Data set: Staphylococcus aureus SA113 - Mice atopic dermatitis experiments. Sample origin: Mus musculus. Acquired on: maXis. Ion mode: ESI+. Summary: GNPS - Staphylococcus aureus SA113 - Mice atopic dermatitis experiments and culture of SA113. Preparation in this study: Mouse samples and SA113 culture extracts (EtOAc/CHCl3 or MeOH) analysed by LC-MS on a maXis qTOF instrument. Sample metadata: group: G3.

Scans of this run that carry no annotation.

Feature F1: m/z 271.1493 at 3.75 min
(253.139 100), (151.116 36), (225.106 35), (254.165 33), (123.119 31), (153.079 31), (169.144 31), (165.070 29), (215.128 28), (193.160 27),
(114.086 27), (192.123 26), (97.101 25), (211.166 24), (254.147 24), (155.088 23), (134.105 23), (213.185 22), (230.993 22), (194.054 22),
(235.056 20), (177.165 19), (226.152 19), (226.215 19), (175.135 18), (210.121 15), (253.183 15), (145.094 14), (255.157 14), (213.142 9),
(250.045 6)

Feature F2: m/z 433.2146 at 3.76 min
(307.169 100), (361.175 37), (308.172 30), (173.058 23), (107.048 22), (349.181 21), (187.113 20), (309.179 19), (379.195 16), (189.127 13),
(131.049 12), (213.123 12), (161.093 11), (173.092 11), (362.183 10), (174.099 8), (225.091 7), (243.100 6), (417.206 6), (350.187 6),
(203.069 6), (190.136 6), (199.107 6), (123.082 5), (169.080 5), (181.053 5), (159.085 5), (188.115 5), (255.096 5), (227.124 5),
(181.122 4), (217.116 4), (245.102 4), (167.102 4), (245.137 4), (399.180 4)

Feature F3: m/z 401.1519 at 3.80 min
(217.088 100), (401.156 80), (245.138 69), (167.073 68), (383.148 44), (399.200 39), (330.108 38), (277.086 38), (343.114 31), (256.062 30),
(349.195 28), (367.216 28), (339.120 26), (223.058 25), (140.076 24), (214.063 24), (231.129 24), (218.083 23), (169.064 22), (368.114 22),
(315.075 21), (399.258 21), (97.065 21), (284.076 21), (139.073 20), (107.051 20), (327.079 20), (109.093 19), (161.101 19), (253.104 19),
(293.234 19), (293.079 19), (383.203 19), (331.107 19), (299.086 18), (352.145 18)

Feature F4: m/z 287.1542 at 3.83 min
(227.128 100), (209.123 21), (253.142 21), (113.059 20), (101.060 18), (221.108 17), (189.114 17), (161.047 16), (210.162 15), (225.110 15),
(251.168 15), (235.172 15), (205.117 14), (102.950 13), (181.133 13), (235.123 13), (209.154 12), (228.146 12), (163.111 10), (225.137 9),
(285.172 8), (182.128 5), (118.876 5), (227.947 5), (191.067 4), (247.938 4), (243.271 4), (133.085 3), (149.123 3)

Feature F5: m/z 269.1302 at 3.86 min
(233.152 100), (223.096 78), (215.096 61), (175.146 52), (222.114 50), (223.173 47), (133.098 46), (251.165 45), (123.078 44), (193.061 44),
(95.041 44), (251.128 42), (252.165 40), (163.144 39), (227.033 39), (267.120 38), (205.133 36), (181.091 34), (229.202 32), (233.112 32),
(203.110 30), (195.100 28), (267.041 28), (229.177 15), (251.079 15)

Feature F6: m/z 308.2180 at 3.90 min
(308.219 100), (290.215 24), (291.198 16), (199.087 12), (221.111 11), (202.120 10), (187.116 10), (161.096 9), (209.109 8), (195.104 8),
(209.155 8), (289.126 8), (122.016 7), (143.105 7), (306.132 7), (292.214 7), (306.087 7), (249.033 7), (222.128 6), (127.078 6),
(175.153 6), (271.166 6), (161.121 5), (189.117 5), (217.128 5), (291.157 4), (171.126 2), (220.066 2), (151.116 2)

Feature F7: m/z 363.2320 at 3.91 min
(345.229 100), (249.120 42), (347.215 41), (167.072 39), (293.214 37), (247.131 36), (346.209 33), (329.224 29), (361.203 28), (179.106 26),
(171.100 24), (289.172 23), (315.211 23), (273.179 22), (195.143 22), (99.043 21), (311.225 21), (183.086 21), (109.045 20), (253.097 20),
(337.099 19), (327.228 19), (217.122 18), (291.184 18), (245.111 17), (129.092 17), (360.955 17), (347.251 16), (276.119 16), (204.135 16),
(181.124 15), (203.131 15), (289.110 14), (321.163 14), (229.143 13), (271.031 13)

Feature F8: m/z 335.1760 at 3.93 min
(297.192 100), (257.174 68), (269.131 59), (95.082 54), (233.165 51), (274.103 51), (175.037 50), (177.077 50), (307.203 47), (208.125 47),
(171.115 46), (168.072 45), (181.070 45), (137.059 44), (277.122 44), (176.075 42), (163.079 41), (189.126 40), (265.234 40), (207.139 39),
(259.087 39), (272.118 39), (222.074 37), (301.182 37), (155.108 36), (174.982 36), (252.173 35), (319.156 32), (316.200 31), (291.152 29),
(293.126 29), (333.170 28), (195.097 26), (243.049 25), (293.175 24), (321.235 24)

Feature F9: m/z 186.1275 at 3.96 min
(163.114 100), (186.131 50), (181.125 21), (127.094 20), (145.104 20), (157.088 16), (164.115 12), (121.064 11), (99.060 11), (123.083 9),
(128.102 8), (167.106 7), (135.949 7), (99.080 7), (111.080 6), (139.101 6), (83.084 6), (97.049 5), (182.112 4), (149.130 4),
(127.038 4), (133.059 3), (170.050 3), (148.893 2)

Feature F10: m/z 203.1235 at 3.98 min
(185.119 100), (139.076 57), (111.080 52), (157.086 49), (157.123 30), (175.097 25), (129.089 20), (140.079 14), (186.121 7), (139.054 6),
(169.080 6), (158.135 5), (130.094 5), (158.114 4), (175.042 4), (185.080 4), (125.102 4), (192.075 4), (112.082 4)

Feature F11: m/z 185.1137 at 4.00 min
(163.115 100), (139.075 73), (157.122 56), (157.086 54), (111.080 50), (185.117 36), (93.070 33), (83.085 29), (95.084 26), (129.091 23),
(145.108 20), (163.090 17), (85.065 14), (170.056 14), (160.101 14), (143.093 12), (84.087 11), (127.087 11), (112.089 11), (91.054 10),
(167.107 10), (97.045 10), (169.055 10), (140.079 9), (181.119 9), (160.131 4), (181.214 4)

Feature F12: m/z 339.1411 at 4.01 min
(339.142 100), (337.196 91), (167.070 87), (223.133 57), (224.129 16), (209.080 12), (168.069 12), (337.238 10), (163.077 8), (337.105 8),
(321.153 7), (163.110 7), (311.134 7), (123.040 6), (145.098 6), (259.148 6), (151.076 6), (166.979 6), (223.087 6), (184.091 5),
(221.117 5), (265.089 5), (111.076 5), (203.129 5), (332.078 5), (291.119 5), (207.087 5), (277.208 5), (97.105 5), (305.079 5),
(305.172 5), (135.036 5), (169.097 5), (176.076 5), (178.049 5), (261.163 5)

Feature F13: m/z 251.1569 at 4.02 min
(251.160 100), (169.119 15), (175.095 10), (121.065 9), (233.151 8), (113.063 6), (135.114 6), (145.097 5), (233.113 5), (189.110 5),
(249.144 4), (187.150 3), (200.102 3)

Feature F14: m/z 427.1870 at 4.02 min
(225.108 100), (425.209 70), (425.257 41), (161.098 27), (163.113 24), (239.081 23), (425.180 23), (217.147 23), (118.093 22), (191.131 21),
(197.122 21), (226.036 20), (412.217 20), (125.100 20), (366.197 20), (125.022 19), (221.150 19), (351.184 19), (350.192 19), (211.137 19),
(258.017 19), (373.189 19), (411.257 19), (215.126 18), (284.098 18), (127.072 18), (135.075 18), (385.288 18), (312.235 18), (381.227 17),
(189.126 16), (329.163 16), (337.155 16), (97.097 16), (159.119 15), (209.073 15)

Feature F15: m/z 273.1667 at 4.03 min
(125.095 100), (217.150 83), (189.116 79), (107.087 71), (171.100 52), (150.100 50), (246.068 47), (109.099 43), (211.162 43), (255.170 43),
(167.051 42), (94.070 40), (229.100 39), (237.112 35), (229.031 34), (255.031 34), (172.142 32), (183.102 32), (236.119 31), (237.146 28),
(187.024 20), (207.141 20), (219.833 16), (255.120 14)

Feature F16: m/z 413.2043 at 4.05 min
(411.239 100), (99.043 91), (395.244 76), (360.221 68), (411.184 64), (155.108 51), (357.197 50), (197.134 44), (109.104 43), (169.106 42),
(365.154 41), (212.107 40), (197.064 39), (207.109 39), (197.042 39), (305.131 39), (182.118 38), (171.114 37), (265.170 37), (299.121 37),
(253.715 36), (411.151 36), (96.089 34), (347.179 34), (97.059 34), (227.166 34), (253.170 31), (341.223 31), (229.163 30), (393.195 30),
(249.094 29), (312.222 29), (203.116 29), (295.105 29), (393.228 29), (209.120 28)

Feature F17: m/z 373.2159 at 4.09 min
(373.221 100), (325.111 21), (149.102 16), (176.152 15), (201.046 14), (93.072 14), (200.244 14), (217.141 14), (371.211 14), (263.077 13),
(171.107 13), (188.052 12), (245.940 12), (95.086 12), (124.114 12), (269.071 12), (261.107 11), (296.148 11), (184.082 11), (193.047 11),
(355.201 11), (213.121 11), (295.206 11), (335.191 11), (337.108 11), (248.081 11), (308.111 11), (327.143 11), (123.084 11), (167.095 11),
(329.175 11), (209.112 10), (318.197 10), (353.233 10), (295.184 10), (124.082 10)

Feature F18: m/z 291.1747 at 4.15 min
(273.169 100), (217.144 35), (227.129 20), (245.141 15), (125.097 14), (274.174 13), (153.093 7), (189.113 6), (199.132 5), (135.082 5),
(97.101 3), (228.129 3), (171.139 3), (218.151 3), (171.101 3), (246.144 3), (291.173 2), (107.084 2)

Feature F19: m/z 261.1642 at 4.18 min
(243.158 100), (197.118 71), (151.076 50), (123.079 25), (215.129 16), (244.161 13), (198.121 8), (124.081 7), (261.164 5), (93.074 4),
(101.063 4), (105.070 4), (216.132 3), (135.110 3), (196.099 3), (226.158 3), (152.080 3), (169.119 3), (153.085 3), (170.090 2),
(155.090 2), (111.075 2), (201.056 2), (107.084 2), (151.037 2)

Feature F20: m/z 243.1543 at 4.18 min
(151.077 100), (197.115 64), (123.079 22), (152.079 19), (95.072 18), (95.085 17), (169.125 15), (224.130 12), (145.062 11), (181.123 10),
(159.065 10), (185.124 10), (198.119 10), (215.125 10), (124.084 9), (151.112 9), (225.134 9), (179.075 9), (117.087 9), (155.070 8),
(151.148 3), (203.238 2)

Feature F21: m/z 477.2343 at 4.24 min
(261.109 100), (262.111 18), (477.240 14), (183.100 8), (231.125 8), (475.233 7), (239.128 6), (245.140 6), (213.126 6), (457.260 6),
(228.131 6), (401.199 6), (301.159 5), (404.247 5), (235.086 5), (475.200 5), (401.219 5), (474.221 5), (181.120 4), (223.094 4),
(199.108 4), (277.167 4), (158.109 4), (213.105 4), (396.708 4), (459.291 4), (279.117 4), (317.167 4), (169.048 4), (149.095 4),
(163.109 4), (240.131 4), (322.197 4), (475.305 4), (246.148 3), (263.084 3)

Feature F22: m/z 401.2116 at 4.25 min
(401.217 100), (213.108 15), (365.185 13), (125.095 11), (189.110 11), (111.080 11), (190.117 10), (309.213 9), (385.229 8), (399.235 8),
(109.101 7), (126.097 7), (173.133 7), (176.103 7), (143.108 7), (175.098 6), (239.129 6), (399.183 6), (211.128 6), (268.069 6),
(383.247 6), (271.155 5), (142.091 5), (159.078 5), (227.159 5), (123.041 5), (249.110 5), (381.259 5), (267.013 5), (317.827 5),
(297.161 5), (327.159 5), (199.097 5), (215.119 5), (115.960 4), (298.200 4)

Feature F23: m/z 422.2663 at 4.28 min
(387.234 100), (231.127 68), (217.141 61), (237.108 53), (245.135 50), (171.103 49), (295.189 37), (157.093 35), (420.207 34), (402.218 32),
(385.241 30), (388.241 30), (370.233 29), (176.041 28), (330.222 28), (153.092 27), (227.135 26), (235.168 25), (98.069 25), (235.131 25),
(369.233 25), (173.104 23), (280.002 23), (147.118 22), (213.118 21), (171.079 20), (189.115 20), (387.199 19), (167.072 19), (175.107 19),
(83.048 19), (99.044 19), (246.123 19), (419.267 19), (407.220 18), (246.142 18)

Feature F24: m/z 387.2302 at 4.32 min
(189.113 100), (125.096 77), (369.227 66), (227.122 36), (189.083 36), (229.140 36), (257.187 32), (225.140 31), (197.114 31), (368.241 31),
(311.181 30), (91.055 30), (107.077 27), (335.217 27), (367.153 27), (211.129 27), (246.070 27), (171.099 26), (187.074 26), (183.146 25),
(179.062 25), (195.101 25), (255.121 24), (121.101 24), (325.206 24), (181.085 23), (143.076 23), (275.206 23), (143.108 21), (168.070 21),
(221.077 21), (244.123 21), (139.121 21), (200.139 20), (385.189 20), (385.278 20)

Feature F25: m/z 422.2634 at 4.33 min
(387.237 100), (227.126 27), (369.228 21), (245.137 17), (217.145 15), (420.241 12), (125.093 11), (386.259 11), (221.133 9), (205.117 9),
(387.178 9), (405.249 8), (420.182 8), (246.146 7), (388.244 7), (349.192 7), (361.062 7), (143.105 7), (167.109 7), (215.125 7),
(217.124 7), (189.103 6), (205.085 6), (229.135 6), (370.236 6), (381.102 6), (185.093 6), (368.209 6), (171.106 6), (195.136 6),
(227.063 5), (231.122 5), (385.194 5), (223.084 5), (359.271 5), (187.069 5)

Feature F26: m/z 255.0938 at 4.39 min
(245.069 100), (217.142 79), (193.157 75), (209.117 72), (237.148 70), (191.109 65), (227.130 57), (113.063 48), (91.054 46), (111.082 46),
(138.141 46), (136.088 44), (209.042 42), (159.075 36), (237.214 36), (125.093 32), (174.101 27), (189.109 26), (208.052 25), (195.141 24),
(169.945 12), (179.050 8)

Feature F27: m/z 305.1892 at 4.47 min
(287.185 100), (121.101 45), (231.163 39), (259.162 33), (241.143 30), (133.107 21), (213.152 20), (289.144 20), (112.120 18), (178.047 15),
(186.159 15), (241.092 14), (139.116 13), (187.117 12), (257.175 11), (263.111 11), (97.063 10), (187.102 10), (288.178 10), (273.060 10),
(163.037 10), (202.112 10), (160.067 9), (289.193 9), (259.132 8), (303.200 8), (203.126 8), (109.098 6), (197.124 6), (94.886 4),
(242.073 3), (267.192 3)

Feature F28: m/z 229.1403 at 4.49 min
(229.141 100), (211.134 36), (193.162 16), (154.097 12), (155.104 12), (173.118 10), (123.078 9), (85.065 9), (149.069 9), (105.071 8),
(213.133 8), (79.054 7), (211.995 6), (181.125 6), (183.042 6), (175.150 4), (165.090 4)

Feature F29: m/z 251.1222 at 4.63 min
(251.126 100), (205.048 13), (125.085 12), (147.112 11), (205.119 11), (205.082 10), (234.063 10), (209.122 8), (127.110 8), (191.071 7),
(235.199 6)

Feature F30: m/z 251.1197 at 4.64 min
(251.122 100), (168.840 6), (121.102 5), (95.085 5), (167.109 5), (227.090 5), (205.121 5), (165.052 4), (186.977 4), (191.070 4),
(197.131 3), (91.065 3), (187.137 2)
